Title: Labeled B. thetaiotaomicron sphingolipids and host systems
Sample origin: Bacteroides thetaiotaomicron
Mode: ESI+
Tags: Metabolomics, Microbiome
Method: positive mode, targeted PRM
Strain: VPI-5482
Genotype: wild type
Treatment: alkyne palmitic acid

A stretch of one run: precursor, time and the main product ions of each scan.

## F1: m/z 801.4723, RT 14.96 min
Vs (>60%): [733.4848]
M (5-25%): [185.9902,167.9796,507.2567]
W (<5%): [184.0733,690.4420,465.2460]

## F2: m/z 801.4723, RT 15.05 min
Vs (>60%): [733.4848]
M (5-25%): [185.9902,167.9796,507.2566]
W (<5%): [184.0733,690.4420,465.2460]
